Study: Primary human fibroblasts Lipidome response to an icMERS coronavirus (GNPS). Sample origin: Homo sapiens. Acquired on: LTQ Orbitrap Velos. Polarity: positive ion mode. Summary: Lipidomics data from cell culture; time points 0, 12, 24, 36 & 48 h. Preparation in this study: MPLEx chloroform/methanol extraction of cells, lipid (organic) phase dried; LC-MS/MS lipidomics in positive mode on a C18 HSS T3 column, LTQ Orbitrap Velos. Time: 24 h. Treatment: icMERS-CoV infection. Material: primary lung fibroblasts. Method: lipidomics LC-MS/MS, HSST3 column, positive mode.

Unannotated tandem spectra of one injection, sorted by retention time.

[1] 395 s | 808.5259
**Dominant (>50%)** 199.1321
**Intermediate (10-50%)** 213.1475,225.1475
**Minor (<10%)** 103.0387,109.1010,117.0907,133.0855,181.1216,183.1373,243.1583

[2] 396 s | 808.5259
**Dominant (>50%)** 727.5212
**Intermediate (10-50%)** 199.0846,709.5356
**Minor (<10%)** 225.1375,331.1713,375.2348,533.3274,551.3889,621.5332,639.4486

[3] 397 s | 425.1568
**Dominant (>50%)** 408.3005
**Intermediate (10-50%)** 354.3633,365.2801,390.3224,407.3469
**Minor (<10%)** 285.2028,309.2224,351.2491,379.3223,393.2742

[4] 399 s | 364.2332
**Dominant (>50%)** 346.2476
**Intermediate (10-50%)** 140.1430,292.2011
**Minor (<10%)** 139.0721,164.1073,263.1743,280.1644,304.2008,317.2072,328.2379

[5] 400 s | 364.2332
**Dominant (>50%)** 346.2863
**Intermediate (10-50%)** 88.0533,292.2187,347.2026
**Minor (<10%)** 140.1139,280.2939,304.2791,306.2649,329.2272,332.3067

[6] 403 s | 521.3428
**Dominant (>50%)** 215.1227,445.2386,463.3471,489.3249
**Intermediate (10-50%)** 181.0612,339.3245,427.3827,461.3026,503.3669,504.3903

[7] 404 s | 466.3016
**Dominant (>50%)** 448.2869
**Intermediate (10-50%)** 379.3181,392.2817,393.3682,406.2589,408.2809,419.3688,421.2239,434.2128,449.2206

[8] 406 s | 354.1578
**Dominant (>50%)** 336.2264
**Intermediate (10-50%)** 294.2324,296.2994,318.3296,322.2535,337.2440
**Minor (<10%)** 222.1552,256.2216,280.2235,335.2263

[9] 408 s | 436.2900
**Dominant (>50%)** 373.2843,418.3592
**Intermediate (10-50%)** 376.3546,378.3294,391.3345,401.2694,404.2749,419.2668
**Minor (<10%)** 334.1917,372.3149

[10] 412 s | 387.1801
**Dominant (>50%)** 105.0530,281.0764
**Intermediate (10-50%)** 127.0153,263.0881,265.0926,369.2107
**Minor (<10%)** 119.0156,144.9664,233.0313,245.0615

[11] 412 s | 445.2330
**Dominant (>50%)** 123.0415,195.1373,197.1138,239.1247,245.1496,255.1191,296.1934,329.1577,341.0157,359.0276

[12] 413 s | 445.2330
**Dominant (>50%)** 429.1228
**Intermediate (10-50%)** 255.1550,295.1284,296.1786,329.1641,413.2930,427.2898,428.5015
**Minor (<10%)** 385.2485,415.3303

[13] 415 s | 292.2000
**Dominant (>50%)** 274.2299
**Intermediate (10-50%)** 164.1523,209.1668,218.2060,260.1824,275.2288
**Minor (<10%)** 232.1900,246.2495,264.2844,273.2072

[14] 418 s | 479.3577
**Dominant (>50%)** 392.2795,462.3798
**Intermediate (10-50%)** 292.2839,421.3039,447.2653,461.4146
**Minor (<10%)** 403.4084,419.2845,444.4305,460.4875

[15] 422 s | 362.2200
**Dominant (>50%)** 160.0963,278.0630,279.0470,292.2011
**Intermediate (10-50%)** 97.0644,99.0439,229.1425,288.0464,320.1957,344.2302

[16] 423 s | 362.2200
**Dominant (>50%)** 344.2353,345.2088
**Intermediate (10-50%)** 169.0639
**Minor (<10%)** 99.0304,113.0807,123.0613,157.0620,327.2396,330.2131,343.3080

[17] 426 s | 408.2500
**Dominant (>50%)** 292.2348
**Intermediate (10-50%)** 332.2503,360.2626
**Minor (<10%)** 305.2460,306.2021,308.2330,361.2392,362.2207,390.2888,391.2508

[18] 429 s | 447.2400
**Dominant (>50%)** 289.1043,429.3127,431.0874
**Intermediate (10-50%)** 387.2087,388.2276,389.2646,402.3355,415.3027,430.2974,447.2364

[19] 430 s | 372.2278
**Dominant (>50%)** 288.1313
**Intermediate (10-50%)** 327.1461,354.1941,355.1755
**Minor (<10%)** 270.1947,289.1769,309.2108,312.2728,340.1519,356.1395

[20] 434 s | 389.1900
**Dominant (>50%)** 105.0366,106.0393,283.0945,333.2115
**Intermediate (10-50%)** 127.0255,265.0562,267.0963,281.0599,282.0968,371.2343

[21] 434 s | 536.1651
**Dominant (>50%)** 149.0444,281.0504,299.0610
**Intermediate (10-50%)** 167.0550,221.0836,344.9753,359.0277,415.0355
**Minor (<10%)** 223.0629,341.0168

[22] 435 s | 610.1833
**Dominant (>50%)** 355.0689
**Intermediate (10-50%)** 149.0445,221.0836,239.0941,281.0505,285.0090,299.0611,400.9837,415.0357
**Minor (<10%)** 418.9943

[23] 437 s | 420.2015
**Dominant (>50%)** 402.3228,403.2700
**Intermediate (10-50%)** 292.2500,318.3572,360.3542,362.3141,374.3716,375.3571,385.3003,388.2944

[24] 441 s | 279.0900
**Dominant (>50%)** 279.0927
**Minor (<10%)** 204.1209

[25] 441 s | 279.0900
**Dominant (>50%)** 261.1856
**Intermediate (10-50%)** 205.1334,221.2126,243.1656
**Minor (<10%)** 149.0197,171.1861,219.1225,233.0627,247.1487,260.2758

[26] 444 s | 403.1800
**Dominant (>50%)** 385.2440
**Intermediate (10-50%)** 267.1201,283.1375,329.1884,345.3280,347.0547,367.1937,371.2734,384.2244,386.2127

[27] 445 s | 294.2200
**Dominant (>50%)** 276.1329
**Intermediate (10-50%)** 164.0853,181.9998,193.0963,206.1578,234.0906,238.2118,258.2153,262.2393,277.1420

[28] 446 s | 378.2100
**Dominant (>50%)** 102.0866,360.2907,361.2107
**Intermediate (10-50%)** 97.0767,99.1064,248.1075,294.2599,332.2600,346.4081
**Minor (<10%)** 320.2696

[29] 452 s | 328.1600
**Dominant (>50%)** 310.2476,311.2175
**Intermediate (10-50%)** 245.0721,256.0835,293.3137,296.2760
**Minor (<10%)** 179.1390,252.1144,265.3347,270.3277

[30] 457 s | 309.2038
**Dominant (>50%)** 291.1830
**Intermediate (10-50%)** 251.1771,263.2137,273.1871,277.1445
**Minor (<10%)** 209.1640,233.2232,239.1631,245.1968,249.1613

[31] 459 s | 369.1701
**Dominant (>50%)** 105.0733
**Intermediate (10-50%)** 233.0798,249.1131,263.1647,309.1826,351.2675
**Minor (<10%)** 185.1806,277.1317,295.2794,337.2151

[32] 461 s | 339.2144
**Dominant (>50%)** 263.1608
**Intermediate (10-50%)** 163.0722,339.2127
**Minor (<10%)** 209.1137,233.1501,239.1244,245.1503,277.1766,303.1946,309.2022

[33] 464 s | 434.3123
**Dominant (>50%)** 376.2906,389.2594
**Intermediate (10-50%)** 292.2241,388.3019,392.2518,416.3238,417.2807
**Minor (<10%)** 350.2457,402.3638,406.4254

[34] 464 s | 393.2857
**Dominant (>50%)** 377.2609
**Intermediate (10-50%)** 308.1954,310.1749
**Minor (<10%)** 138.0910,164.1059,201.1103,222.1483,292.1673,376.2523,385.3473

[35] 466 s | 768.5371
**Dominant (>50%)** 393.3541,627.5762,710.4191,733.4586,736.4902,750.5558,751.5193
**Intermediate (10-50%)** 628.6997,687.6193,708.4928

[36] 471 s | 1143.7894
**Dominant (>50%)** 845.7347,858.5933,937.7767,961.7302,1014.6660,1082.5103,1085.7449,1110.0040,1111.7164
**Intermediate (10-50%)** 1099.8287

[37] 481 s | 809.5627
**Dominant (>50%)** 434.3157,777.4965,791.6348
**Intermediate (10-50%)** 376.3756,416.3481,549.6189,722.7673,752.4421,774.5396,792.5654

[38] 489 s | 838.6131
**Dominant (>50%)** 653.6580
**Intermediate (10-50%)** 757.6096,821.4464
**Minor (<10%)** 751.6260,764.5815,780.5022,781.5986,802.4799,803.5576,820.3812

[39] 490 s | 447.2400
**Dominant (>50%)** 289.1200,387.3112,388.2477,429.3033,431.1595
**Intermediate (10-50%)** 371.3945,389.3024,415.3909,428.3451,430.3432

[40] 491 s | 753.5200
**Dominant (>50%)** 376.2582,377.2606,378.2642
**Minor (<10%)** 247.2718,291.1823,306.2372,367.2791,524.5114,538.9387,735.3717

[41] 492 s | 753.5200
**Dominant (>50%)** 376.2652,377.2666,378.2687
**Minor (<10%)** 379.1125,735.4408,753.5175

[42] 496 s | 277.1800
**Dominant (>50%)** 245.1494,247.1577
**Intermediate (10-50%)** 148.9771,203.0277,205.0453,231.1393,259.1718
**Minor (<10%)** 221.1280,233.1216,249.1258

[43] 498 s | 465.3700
**Dominant (>50%)** 377.2709,378.2799,447.1487
**Intermediate (10-50%)** 335.9498,376.3186,405.3108,407.2868,433.2332,435.4076,448.2566

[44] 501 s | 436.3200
**Dominant (>50%)** 377.2616
**Intermediate (10-50%)** 376.2582
**Minor (<10%)** 98.9837,102.0898,202.1059,303.1766,313.8792,351.9047,378.2623,394.4518

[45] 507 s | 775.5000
**Dominant (>50%)** 398.2399,399.2434,400.2462
**Minor (<10%)** 171.1373,172.1404

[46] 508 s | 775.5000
**Dominant (>50%)** 398.2833,399.2561,400.2168
**Minor (<10%)** 400.9455,757.4570,758.6243

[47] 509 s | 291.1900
**Dominant (>50%)** 209.1375,273.2224,274.2390
**Intermediate (10-50%)** 149.1671,231.1731,235.2147,245.1754,255.2994
**Minor (<10%)** 169.1614,218.1555

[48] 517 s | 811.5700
**Dominant (>50%)** 626.7235,793.4901
**Intermediate (10-50%)** 207.9962,436.3814,604.7095,724.8291,749.1041,751.6445,773.8417,779.6154

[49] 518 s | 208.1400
**Dominant (>50%)** 180.1216,190.1703
**Intermediate (10-50%)** 121.1337,189.2103
**Minor (<10%)** 133.1570,152.1354,161.1131,180.9499,191.1568,193.0009

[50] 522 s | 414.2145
**Dominant (>50%)** 396.3567,397.3025
**Intermediate (10-50%)** 354.3177,355.3208,378.3638,379.2846,382.3712,395.3546
**Minor (<10%)** 298.2064,340.3172

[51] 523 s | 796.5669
**Dominant (>50%)** 778.5983,796.5660
**Intermediate (10-50%)** 421.4503,505.4645,734.3475,738.4727,753.4546,761.6342,764.4612,779.5251

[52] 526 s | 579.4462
**Dominant (>50%)** 144.0821,204.1395,519.4343
**Intermediate (10-50%)** 203.1199,309.2150,547.3839
**Minor (<10%)** 143.0365,561.4282,562.3984,568.1420

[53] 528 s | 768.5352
**Dominant (>50%)** 393.4017,751.6487
**Intermediate (10-50%)** 768.5314
**Minor (<10%)** 150.0403,365.4011,421.2263,566.8438

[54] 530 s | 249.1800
**Dominant (>50%)** 189.1358,213.1308,221.1574,231.1477
**Intermediate (10-50%)** 127.0412,191.2000,203.1814,207.1635
**Minor (<10%)** 147.0877,161.1532

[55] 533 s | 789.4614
**Dominant (>50%)** 414.2050
**Intermediate (10-50%)** 432.2153,604.5345
**Minor (<10%)** 103.0388,105.0700,121.0642,133.0857,171.1370,184.0726,789.4579

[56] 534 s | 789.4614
**Dominant (>50%)** 414.2832,604.6605
**Intermediate (10-50%)** 772.6429
**Minor (<10%)** 413.3042,505.3263,603.6628,691.5143,757.4915,770.8766,771.6155

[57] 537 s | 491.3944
**Dominant (>50%)** 116.0834,376.2640
**Intermediate (10-50%)** 431.1803,433.3827,459.2823,473.3215,482.8072
**Minor (<10%)** 171.0844,377.2623,474.4222

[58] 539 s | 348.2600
**Dominant (>50%)** 348.2635
**Intermediate (10-50%)** 264.1334,292.2011,306.1804
**Minor (<10%)** 91.0542,209.1271,222.1230,223.1070,256.2628,330.2038

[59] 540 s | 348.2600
**Dominant (>50%)** 306.2348
**Intermediate (10-50%)** 264.1800,292.2310,330.2645,331.3203
**Minor (<10%)** 213.1534,265.1037,307.2210,313.2488,316.3034

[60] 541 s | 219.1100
**Dominant (>50%)** 191.1128,192.1147,201.1199
**Intermediate (10-50%)** 135.0558,149.1429,161.0657,163.1533,175.1357,177.1516
**Minor (<10%)** 159.0795
